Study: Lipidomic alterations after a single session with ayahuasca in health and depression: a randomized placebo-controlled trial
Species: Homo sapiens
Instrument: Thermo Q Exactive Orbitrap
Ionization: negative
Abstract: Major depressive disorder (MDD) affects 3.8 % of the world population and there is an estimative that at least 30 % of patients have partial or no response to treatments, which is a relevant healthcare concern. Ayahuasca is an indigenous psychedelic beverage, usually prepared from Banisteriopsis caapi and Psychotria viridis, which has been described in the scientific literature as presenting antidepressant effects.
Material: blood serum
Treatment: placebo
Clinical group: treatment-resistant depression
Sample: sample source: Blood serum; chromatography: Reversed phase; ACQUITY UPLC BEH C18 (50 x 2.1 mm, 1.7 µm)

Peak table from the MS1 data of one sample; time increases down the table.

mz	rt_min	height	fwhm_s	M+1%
330.9016	1.50	2.2e5	15	-
753.1889	1.50	1.4e5	4	-
434.9407	1.50	7.7e4	9	-
141.0120	1.51	3.4e5	18	-
125.9001	1.52	1.1e5	30	-
987.0909	1.52	1.0e5	4	-
127.0400	1.53	1.3e5	57	-
431.1836	1.55	2.2e5	5	-
225.1860	1.55	1.8e5	7	-
448.8461	1.55	9.4e4	36	-
499.1714	1.56	2.2e5	5	-
373.1866	1.57	9.2e4	87	-
136.9359	1.57	8.7e4	26	-
299.1498	1.57	8.2e4	36	-
217.1081	1.57	8.1e4	50	-
293.1246	1.58	4.4e5	5	-
366.8859	1.58	1.9e5	29	-
234.1021	1.59	1.1e5	3	-
375.1662	1.61	8.2e4	27	-
236.9922	1.65	9.9e4	42	-
172.9655	1.67	1.0e5	15	-
339.2902	1.67	7.9e4	13	-
229.1443	1.67	7.8e4	41	-
442.2653	1.68	1.0e5	32	-
494.8279	1.68	8.8e4	21	-
251.1481	1.68	8.3e4	48	-
141.0114	1.69	3.1e5	7	-
141.0612	1.69	1.9e5	10	-
147.0135	1.69	8.8e4	13	-
245.1031	1.69	8.8e4	22	-
452.8724	1.69	7.7e4	26	-
132.9235	1.70	7.8e4	30	-
412.8739	1.72	7.8e4	44	-
469.8852	1.73	1.8e5	25	-
141.0267	1.73	9.7e4	33	-
146.9183	1.75	8.3e4	21	-
373.8975	1.77	1.9e5	26	-
130.9922	1.77	1.2e5	19	-
219.0072	1.77	8.9e4	23	-
451.8752	1.77	8.3e4	18	-
117.0194	1.77	7.6e4	38	-
112.0016	1.78	8.8e4	32	-
817.2005	1.79	1.1e5	7	-
470.8280	1.80	8.1e4	18	-
561.3071	1.81	2.1e5	5	-
546.2593	1.81	1.9e5	20	-
336.8936	1.81	1.0e5	25	-
270.8985	1.81	9.3e4	41	-
436.8580	1.81	9.0e4	6	-
165.0192	1.81	8.0e4	48	-
235.9208	1.81	7.8e4	57	-
572.8055	1.84	1.3e5	13	-
364.9283	1.84	8.3e4	17	-
127.0765	1.84	8.1e4	21	-
239.0960	1.84	7.9e4	7	-
274.8795	1.84	7.9e4	26	-
442.8664	1.85	1.2e5	20	-
172.9510	1.85	9.5e4	19	-
253.1443	1.85	9.0e4	93	-
265.1479	1.85	8.8e4	41	-
243.9529	1.86	8.7e4	27	-
474.9080	1.88	8.3e4	12	-
144.0277	1.89	2.9e5	10	-
230.0280	1.89	2.5e5	4	-
146.9599	1.89	2.0e5	28	-
556.8564	1.89	1.6e5	13	-
616.8232	1.89	1.0e5	7	-
244.0438	1.89	1.0e5	9	-
145.0870	1.89	9.5e4	130	-
249.1496	1.89	9.5e4	158	-
301.2170	1.89	9.1e4	6	-
176.9836	1.89	9.0e4	13	-
243.1600	1.89	8.4e4	83	-
181.0094	1.90	3.1e5	7	-
118.9695	1.90	2.9e5	9	-
255.9602	1.90	2.7e5	14	27
263.0125	1.91	4.7e5	4	-
362.9818	1.91	3.1e5	4	-
537.0168	1.91	3.0e5	4	-
280.9789	1.91	2.9e5	5	-
604.9550	1.91	1.8e5	4	-
582.9186	1.91	1.8e5	4	-
545.0151	1.91	1.7e5	4	-
415.8869	1.91	1.5e5	9	-
567.0053	1.91	1.4e5	3	-
183.0047	1.91	1.3e5	8	-
198.9755	1.91	1.3e5	5	-
578.8927	1.91	1.3e5	7	-
416.8839	1.91	1.1e5	9	-
327.0002	1.91	9.5e4	7	-
638.8597	1.91	8.4e4	6	-
518.8720	1.91	7.8e4	6	-
455.0136	1.93	4.8e5	4	-
522.9521	1.93	4.4e5	4	-
478.9337	1.93	4.2e5	7	22
633.0351	1.93	3.9e5	4	-
485.0030	1.93	3.3e5	4	-
463.0123	1.93	3.3e5	6	-
282.9480	1.93	2.7e5	7	-
500.9697	1.93	2.7e5	5	-
427.0182	1.93	2.5e5	4	-
364.9510	1.93	1.9e5	5	-
129.9758	1.93	1.8e5	3	-
297.0079	1.93	1.6e5	6	-
283.0287	1.93	1.4e5	5	-
582.9731	1.93	1.4e5	3	-
664.9215	1.93	1.3e5	4	-
446.9546	1.93	1.3e5	3	-
444.9846	1.93	1.2e5	4	-
155.0325	1.93	1.2e5	5	-
660.8415	1.93	1.1e5	4	-
331.0001	1.93	1.1e5	4	-
171.0274	1.93	1.1e5	7	-
344.9300	1.93	1.1e5	7	-
440.8947	1.93	1.1e5	4	-
374.9199	1.93	1.1e5	7	-
194.9886	1.93	1.0e5	9	-
124.0016	1.93	9.8e4	3	-
619.0197	1.93	8.6e4	3	-
345.1554	1.93	8.5e4	69	-
277.9426	1.93	8.3e4	8	-
213.0153	1.93	8.3e4	6	-
660.8953	1.93	8.0e4	3	-
496.8901	1.94	2.2e5	9	27
426.9328	1.94	1.0e5	4	-
456.9230	1.94	9.7e4	4	-
114.9363	1.94	8.7e4	83	-
197.9631	1.95	4.4e5	10	-
194.9398	1.95	2.5e5	7	-
144.0277	1.95	2.4e5	8	-
174.0018	1.95	1.5e5	8	-
168.0026	1.95	1.0e5	5	-
560.9367	1.95	9.3e4	5	-
141.0607	1.96	3.8e5	7	-
337.2360	1.96	9.8e4	9	-
371.1698	1.96	8.2e4	13	-
148.9701	1.99	3.6e5	208	-
231.1752	1.99	9.7e4	9	-
489.2773	2.00	1.5e5	5	-
117.0558	2.00	8.5e4	72	-
284.9905	2.01	8.5e4	53	-
125.9002	2.01	8.0e4	24	-
146.9609	2.04	1.4e5	6	-
247.1701	2.05	1.5e5	6	-
172.9653	2.11	9.1e4	13	-
298.2467	2.11	7.8e4	15	-
352.9486	2.12	2.0e5	66	-
332.8838	2.12	1.5e5	80	-
241.1445	2.12	9.2e4	133	-
309.2049	2.13	1.2e5	7	-
172.9654	2.15	1.0e5	14	-
323.1893	2.15	8.6e4	5	-
116.0798	2.15	8.5e4	79	-
410.1621	2.17	8.5e4	44	-
147.0134	2.18	8.3e4	48	-
141.0113	2.21	3.2e5	31	-
217.1081	2.21	8.8e4	14	-
334.9927	2.23	1.2e5	24	-
149.0607	2.25	9.0e4	68	-
357.9746	2.25	8.1e4	39	-
299.1497	2.26	7.8e4	58	-
140.9733	2.27	1.4e5	11	-
270.9351	2.28	1.4e5	15	-
123.0564	2.28	8.3e4	13	-
157.9941	2.29	1.9e5	10	-
412.9046	2.29	1.5e5	7	-
146.9183	2.29	8.5e4	18	-
537.3465	2.29	8.0e4	40	-
394.9025	2.29	7.7e4	29	-
158.9889	2.31	3.1e5	9	-
330.9015	2.31	2.0e5	8	-
430.8608	2.31	1.1e5	10	-
162.9399	2.31	1.0e5	13	-
519.2795	2.31	7.8e4	29	-
320.9970	2.33	1.6e5	8	-
129.0194	2.34	1.2e5	58	-
408.8790	2.35	9.4e4	18	-
141.0244	2.37	1.6e5	30	-
294.9425	2.37	1.1e5	60	-
167.0713	2.38	8.2e4	10	-
283.1915	2.38	8.0e4	27	-
307.1221	2.39	1.2e5	4	-
172.9499	2.40	1.1e5	56	-
349.2052	2.40	9.4e4	4	-
452.2930	2.40	7.9e4	8	-
212.9284	2.40	7.6e4	30	-
375.8939	2.42	2.4e5	84	-
335.2203	2.43	1.4e5	6	-
144.0276	2.43	1.0e5	6	-
350.8500	2.43	1.0e5	67	-
387.2024	2.43	7.8e4	22	-
343.1760	2.43	7.8e4	14	-
397.9307	2.44	8.4e4	15	-
146.9599	2.49	2.2e5	50	-
231.9434	2.49	7.7e4	10	-
136.9359	2.53	1.0e5	15	-
141.0074	2.53	8.7e4	17	-
274.8795	2.54	9.4e4	87	-
315.9272	2.55	4.7e5	164	-
141.0111	2.55	3.0e5	15	-
